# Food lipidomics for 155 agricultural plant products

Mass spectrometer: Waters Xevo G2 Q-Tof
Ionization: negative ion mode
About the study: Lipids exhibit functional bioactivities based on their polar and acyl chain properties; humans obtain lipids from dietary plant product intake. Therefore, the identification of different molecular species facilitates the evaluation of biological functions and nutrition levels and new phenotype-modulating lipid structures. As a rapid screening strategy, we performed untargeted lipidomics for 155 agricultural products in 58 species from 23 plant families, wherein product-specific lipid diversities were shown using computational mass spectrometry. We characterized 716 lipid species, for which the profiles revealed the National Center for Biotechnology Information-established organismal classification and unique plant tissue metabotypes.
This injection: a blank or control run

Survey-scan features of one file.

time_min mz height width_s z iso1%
8.48 286.753 2.4e2 2 - -
8.49 123.059 1.8e2 4 - -
8.49 123.053 3.0e2 4 - -
8.50 182.838 2.9e2 2 - -
8.50 257.818 4.3e2 3 - -
8.50 162.840 3.6e2 2 - -
8.50 137.027 2.5e2 2 - -
8.50 243.897 2.4e2 2 - -
8.51 136.054 4.8e2 2 - -
8.51 195.815 3.4e2 5 - -
8.51 257.814 3.1e2 2 - -
8.52 671.460 2.0e2 2 - -
8.52 106.041 1.7e2 3 - -
8.52 261.899 1.7e2 2 - -
8.52 133.038 1.3e2 1 - -
8.52 159.888 4.5e2 2 - -
8.52 432.619 1.2e2 2 - -
8.53 191.856 1.6e2 3 - -
8.53 160.838 1.5e2 4 - -
8.55 162.839 2.0e2 2 - -
8.55 199.809 3.2e2 4 - -
8.55 107.024 3.1e2 2 - -
8.56 188.858 4.8e2 2 - -
8.56 243.893 2.7e2 2 - -
8.57 255.824 2.3e2 4 - -
8.57 157.932 1.5e2 2 - -
8.57 197.809 5.2e2 10 - -
8.57 134.038 3.2e2 3 - -
8.57 137.031 2.2e2 3 - -
8.57 430.628 1.6e2 3 - -
8.58 221.845 4.6e2 2 - -
8.58 100.933 4.4e2 2 - -
8.58 261.884 2.0e2 2 - -
8.59 245.895 2.0e2 3 - -
8.59 293.184 1.3e2 2 - -
8.60 189.857 1.9e2 3 - -
8.60 148.050 1.8e2 1 - -
8.60 106.040 1.7e2 5 - -
8.61 162.845 4.1e2 2 - -
8.61 119.948 3.0e2 2 - -
8.61 136.049 2.3e2 2 - -
8.62 255.821 4.8e2 2 - -
8.62 320.714 4.7e2 4 - -
8.63 162.892 2.4e2 3 - -
8.63 231.935 2.3e2 3 - -
8.63 315.831 1.6e2 3 - -
8.64 282.912 2.1e2 2 - -
8.65 286.751 2.8e2 2 - -
8.65 344.190 2.4e2 1 - -
8.65 324.712 4.1e2 3 - -
8.65 187.940 1.8e2 2 - -
8.65 201.958 1.4e2 3 - -
8.66 107.024 1.3e2 3 - -
8.66 146.964 4.8e2 3 - -
8.67 160.841 2.9e2 3 - -
8.69 299.201 4.3e2 1 - -
8.70 121.042 3.2e2 2 - -
8.70 182.835 2.7e2 3 - -
8.70 119.947 2.6e2 2 - -
8.70 324.719 3.2e2 3 - -
8.70 139.008 2.6e2 5 - -
8.70 255.823 2.5e2 3 - -
8.70 204.928 1.5e2 2 - -
8.72 195.812 4.9e2 2 - -
8.73 110.042 2.1e2 1 - -
8.73 299.864 2.2e2 1 - -
8.74 158.972 2.7e2 1 - -
8.74 164.839 2.1e2 3 - -
8.74 344.179 1.9e2 2 - -
8.75 130.039 2.9e2 3 - -
8.75 324.721 2.2e2 2 - -
8.75 187.941 2.0e2 2 - -
8.75 107.024 3.2e2 2 - -
8.75 121.034 2.8e2 3 - -
8.75 182.836 2.2e2 2 - -
8.75 122.036 1.3e2 2 - -
8.75 430.638 1.2e2 3 - -
8.76 123.056 4.5e2 1 - -
8.76 255.823 4.8e2 1 - -
8.76 158.978 3.4e2 4 - -
8.77 219.842 5.6e2 2 - -
8.77 257.820 3.5e2 2 - -
8.77 286.753 2.1e2 2 - -
8.77 160.841 2.1e2 2 - -
8.77 300.205 1.4e2 2 - -
8.78 324.709 2.5e2 1 - -
8.78 106.040 2.0e2 5 - -
8.79 187.945 2.7e2 2 - -
8.79 157.051 1.7e2 2 - -
8.79 322.714 4.8e2 3 - -
8.79 216.878 2.7e2 3 - -
8.80 299.205 4.6e2 4 - -
8.80 177.858 3.7e2 2 - -
8.80 148.050 1.8e2 3 - -
8.80 160.846 1.6e2 5 - -
8.80 257.815 2.3e2 2 - -
8.80 134.034 2.8e2 2 - -
8.80 221.836 1.8e2 3 - -
8.80 293.173 1.3e2 2 - -
8.81 189.861 2.0e2 3 - -
8.81 124.050 3.0e2 2 - -
8.81 146.877 2.0e2 3 - -
8.81 121.039 1.8e2 1 - -
8.82 182.841 3.3e2 2 - -
8.82 300.202 1.9e2 3 - -
8.82 119.946 1.9e2 2 - -
8.82 318.723 2.0e2 3 - -
8.83 257.820 3.2e2 2 - -
8.84 255.826 3.1e2 2 - -
8.85 187.939 1.9e2 5 - -
8.85 231.935 1.7e2 3 - -
8.85 297.872 1.5e2 3 - -
8.85 158.979 1.6e2 2 - -
8.86 320.715 4.7e2 3 - -
8.86 494.111 1.8e2 3 - -
8.87 293.178 2.4e2 2 - -
8.87 146.881 1.6e2 2 - -
8.87 181.934 1.6e2 3 - -
8.87 221.844 4.2e2 3 - -
8.87 669.442 2.4e2 2 - -
8.87 261.894 2.3e2 3 - -
8.87 145.051 1.9e2 2 - -
8.88 107.025 1.4e2 2 - -
8.88 158.975 5.2e2 2 - -
8.88 162.835 2.3e2 2 - -
8.89 134.035 3.4e2 2 - -
8.89 223.840 1.5e2 2 - -
8.90 320.721 4.5e2 2 - -
8.90 697.478 1.2e2 5 - -
8.90 164.889 1.2e2 3 - -
8.90 324.716 3.9e2 3 - -
8.90 671.471 1.9e2 3 - -
8.91 318.727 2.1e2 3 - -
8.91 157.935 3.5e2 2 - -
8.92 139.007 3.2e2 3 - -
8.92 158.973 2.5e2 7 - -
8.93 144.883 4.3e2 3 - -
8.93 130.039 2.3e2 3 - -
8.93 137.033 1.7e2 2 - -
8.93 123.056 2.0e2 2 - -
8.94 150.065 1.5e2 2 - -
8.95 299.200 5.6e2 2 - -
8.95 124.051 2.0e2 2 - -
8.95 219.846 4.2e2 1 - -
8.95 261.891 3.0e2 1 - -
8.96 106.041 2.9e2 3 - -
8.96 243.902 2.3e2 2 - -
8.97 146.969 3.7e2 3 - -
8.97 119.948 2.3e2 4 - -
8.97 240.872 1.5e2 2 - -
8.97 119.025 2.3e2 3 - -
8.97 162.844 2.0e2 2 - -
8.98 100.934 4.0e2 3 - -
8.98 430.629 2.4e2 2 - -
8.99 144.883 5.0e2 3 - -
8.99 146.881 2.4e2 2 - -
9.00 204.933 1.6e2 3 - -
9.00 127.051 2.2e2 1 - -
9.00 123.058 2.1e2 2 - -
9.00 106.038 1.4e2 2 - -
9.02 136.051 1.7e2 2 - -
9.02 261.898 3.0e2 2 - -
9.03 180.859 1.6e2 2 - -
9.03 195.811 4.8e2 3 - -
9.03 245.953 1.5e2 2 - -
9.04 219.843 3.0e2 2 - -
9.04 162.841 2.8e2 2 - -
9.04 100.934 2.0e2 3 - -
9.05 137.033 2.4e2 2 - -
9.05 148.051 3.1e2 2 - -
9.05 119.021 1.7e2 3 - -
9.05 261.886 3.2e2 2 - -
9.06 146.967 5.6e2 4 - -
9.06 299.201 5.4e2 5 - -
9.06 146.880 2.0e2 2 - -
9.07 144.880 5.3e2 1 - -
9.07 324.716 3.1e2 3 - -
9.08 136.049 1.4e2 1 - -
9.08 288.759 1.4e2 3 - -
9.08 261.891 2.9e2 3 - -
9.09 124.053 4.3e2 2 - -
9.09 430.629 2.3e2 2 - -
9.10 134.039 2.8e2 2 - -
9.10 286.759 2.7e2 2 - -
9.10 137.032 2.1e2 1 - -
9.10 169.878 1.8e2 3 - -
9.10 142.881 5.2e2 5 - -
9.10 187.944 3.6e2 1 - -
9.10 182.836 2.0e2 2 - -
9.12 322.710 4.2e2 2 - -
9.12 158.975 3.0e2 8 - -
9.12 162.839 1.5e2 6 - -
9.12 261.894 2.4e2 2 - -
9.13 130.041 3.2e2 3 - -
9.13 181.939 2.1e2 2 - -
9.13 199.805 3.1e2 3 - -
9.13 171.065 2.6e2 1 - -
9.13 122.035 1.8e2 3 - -
9.13 157.926 1.4e2 2 - -
9.14 100.936 3.9e2 1 - -
9.14 142.885 2.3e2 2 - -
9.14 139.005 2.3e2 2 - -
9.14 124.048 1.5e2 3 - -
9.14 174.862 2.7e2 2 - -
9.14 671.470 1.6e2 3 - -
9.15 121.038 2.4e2 5 - -
9.15 134.035 2.0e2 3 - -
9.15 133.014 2.0e2 2 - -
9.15 106.040 2.7e2 2 - -
9.15 201.955 2.1e2 2 - -
9.15 123.058 1.7e2 4 - -
9.15 300.207 1.3e2 2 - -
9.16 324.712 3.2e2 3 - -
9.16 182.837 2.4e2 2 - -
9.16 137.036 1.6e2 2 - -
9.16 257.820 4.1e2 3 - -
9.16 107.026 2.1e2 6 - -
9.17 100.934 5.4e2 2 - -
9.17 195.813 4.4e2 5 - -
9.17 119.947 2.5e2 3 - -
9.17 148.056 2.2e2 4 - -
9.19 243.904 1.3e2 2 - -
9.19 146.969 3.8e2 4 - -
9.21 148.051 3.0e2 3 - -
9.21 293.181 1.9e2 2 - -
9.21 492.120 2.9e2 2 - -
9.21 299.856 2.2e2 3 - -
9.22 257.823 4.3e2 1 - -
9.22 671.477 1.3e2 3 - -
9.22 261.892 3.1e2 2 - -
9.22 432.629 3.0e2 2 - -
9.22 231.933 2.5e2 2 - -
9.22 494.107 1.7e2 2 - -
9.23 124.052 2.9e2 3 - -
9.23 121.041 2.7e2 1 - -
9.23 182.837 2.2e2 4 - -
9.24 187.944 2.5e2 3 - -
9.24 182.859 1.4e2 2 - -
9.24 142.882 4.4e2 2 - -
9.24 195.810 3.3e2 2 - -
9.25 195.814 5.1e2 2 - -
9.25 164.840 1.9e2 2 - -
9.26 320.718 4.8e2 1 - -
9.26 106.041 2.4e2 2 - -
9.26 199.807 1.6e2 2 - -
9.26 318.722 4.3e2 3 - -
9.27 255.825 2.7e2 3 - -
9.27 100.935 2.5e2 3 - -
9.27 138.022 2.4e2 1 - -
9.27 144.881 5.0e2 7 - -
9.27 245.952 2.0e2 2 - -
9.28 672.471 2.2e2 3 - -
9.28 160.839 1.9e2 1 - -
9.28 146.879 1.8e2 4 - -
9.28 219.845 4.0e2 4 - -
9.28 430.618 1.8e2 1 - -
9.29 187.941 3.5e2 2 - -
9.29 146.035 1.7e2 2 - -
9.30 158.977 2.7e2 1 - -
9.30 324.714 3.0e2 5 - -
9.30 134.036 1.5e2 3 - -
9.30 191.856 1.4e2 3 - -
9.30 148.051 3.7e2 3 - -
9.30 181.942 2.5e2 2 - -
9.31 119.947 1.9e2 3 - -
9.31 160.893 1.8e2 3 - -
9.31 199.803 3.6e2 2 - -
9.32 219.842 4.9e2 3 - -
9.32 121.041 2.5e2 3 - -
9.32 158.981 4.4e2 1 - -
9.32 201.958 2.6e2 4 - -
9.32 106.041 2.2e2 1 - -
9.32 221.840 4.7e2 4 - -
9.34 261.888 4.0e2 2 - -
9.34 123.055 1.9e2 4 - -
9.35 320.723 5.0e2 3 - -
9.35 121.044 1.7e2 2 - -
9.36 288.749 2.4e2 2 - -
9.37 255.821 3.7e2 4 - -
9.37 144.876 2.7e2 2 - -
9.37 148.052 3.6e2 2 - -
9.37 181.938 2.9e2 2 - -
9.38 320.715 5.6e2 3 - -
9.38 199.804 2.7e2 3 - -
9.38 231.926 1.7e2 2 - -
9.38 182.836 4.2e2 2 - -
9.38 322.710 3.4e2 2 - -
9.38 100.934 2.8e2 2 - -
9.39 428.640 2.2e2 2 - -
9.40 134.031 2.0e2 1 - -
9.40 146.882 1.9e2 1 - -
9.40 187.866 1.5e2 4 - -
9.40 144.879 3.4e2 2 - -
9.40 127.047 1.6e2 2 - -
9.40 107.024 2.6e2 2 - -
9.40 112.988 2.4e2 2 - -
9.41 293.172 2.4e2 1 - -
9.41 158.978 2.9e2 3 - -
9.42 142.882 4.5e2 3 - -
9.42 199.807 4.0e2 2 - -
9.43 109.043 5.2e2 2 - -
9.43 257.819 3.8e2 3 - -
9.43 286.756 2.2e2 2 - -
9.43 430.630 2.1e2 4 - -
9.43 137.008 1.7e2 3 - -
9.44 319.230 2.5e2 4 - -
9.44 139.052 2.4e2 2 - -
9.44 162.837 1.9e2 5 - -
9.45 124.048 3.6e2 2 - -
9.45 221.844 5.1e2 3 - -
9.46 320.717 5.5e2 3 - -
9.46 187.945 4.5e2 1 - -
9.46 318.718 1.6e2 2 - -
9.48 100.932 1.3e2 2 - -
9.48 288.756 1.7e2 3 - -
9.48 180.862 1.6e2 3 - -
9.49 201.840 1.3e2 1 - -
9.49 123.056 1.9e2 3 - -
9.50 492.104 2.0e2 4 - -
9.50 138.021 3.0e2 3 - -
9.50 318.713 1.6e2 2 - -
9.50 160.842 2.0e2 3 - -
9.50 150.068 1.8e2 2 - -
9.50 231.933 1.6e2 2 - -
9.51 119.948 3.6e2 1 - -
9.51 124.053 3.3e2 1 - -
9.52 100.933 2.0e2 2 - -
9.52 182.840 1.7e2 2 - -
9.52 134.035 2.5e2 2 - -
9.53 219.844 5.1e2 2 - -
9.53 144.882 4.5e2 4 - -
9.53 137.033 3.0e2 2 - -
9.53 255.818 2.1e2 4 - -
9.53 189.865 1.6e2 1 - -
9.54 197.810 5.0e2 2 - -
9.54 146.035 1.3e2 3 - -
9.54 494.113 1.7e2 3 - -
9.55 221.843 4.5e2 5 - -
9.55 146.883 4.9e2 2 - -
9.55 261.896 1.9e2 3 - -
9.56 162.839 2.3e2 1 - -
9.56 121.030 1.5e2 2 - -
9.56 146.878 1.4e2 5 - -
9.56 130.039 1.3e2 3 - -
9.57 430.631 2.4e2 3 - -
9.57 158.979 1.3e2 2 - -
9.57 219.849 4.4e2 3 - -
9.57 322.715 4.3e2 3 - -
9.57 324.718 4.0e2 2 - -
9.57 136.052 2.5e2 2 - -
9.58 195.815 2.9e2 2 - -
9.58 199.804 2.3e2 1 - -
9.58 187.944 1.6e2 2 - -
9.59 221.847 2.2e2 2 - -
9.59 174.863 3.1e2 2 - -
9.59 318.718 2.3e2 2 - -
9.60 119.944 3.0e2 2 - -
9.60 148.049 3.8e2 1 - -
9.60 127.053 3.8e2 2 - -
9.61 263.897 1.9e2 3 - -
9.61 106.043 1.9e2 2 - -
9.61 219.846 5.5e2 9 - -
9.61 144.876 3.0e2 2 - -
9.61 182.841 2.1e2 2 - -
9.62 318.724 2.5e2 2 - -
9.62 130.042 2.2e2 2 - -
9.62 216.878 1.6e2 2 - -
9.62 136.048 1.5e2 2 - -
9.62 124.054 2.1e2 2 - -
9.62 119.949 3.1e2 3 - -
9.62 671.464 1.8e2 2 - -
9.63 107.024 3.1e2 2 - -
9.63 231.936 3.0e2 1 - -
9.63 257.820 3.5e2 2 - -
9.64 324.712 4.5e2 2 - -
9.64 199.808 3.4e2 8 - -
9.64 320.721 4.7e2 2 - -
9.64 180.860 2.8e2 3 - -
9.65 100.934 2.5e2 1 - -
9.65 146.035 1.9e2 2 - -
9.66 158.976 2.1e2 3 - -
9.66 144.887 4.2e2 2 - -
9.66 162.839 2.9e2 3 - -
9.67 146.879 1.3e2 5 - -
9.68 130.991 4.1e2 2 - -
9.68 123.057 3.8e2 2 - -
9.68 121.043 2.3e2 1 - -
9.69 139.009 4.8e2 2 - -
9.69 187.947 2.6e2 3 - -
9.70 144.880 3.8e2 1 - -
9.70 119.949 2.2e2 4 - -
9.70 181.936 2.7e2 1 - -
9.70 671.463 1.9e2 3 - -
9.70 695.465 1.4e2 1 - -
9.70 201.961 1.4e2 2 - -
9.71 136.055 2.3e2 2 - -
9.71 261.893 1.3e2 3 - -
9.71 322.719 5.4e2 3 - -
9.71 199.803 4.6e2 3 - -
9.71 430.629 2.6e2 3 - -
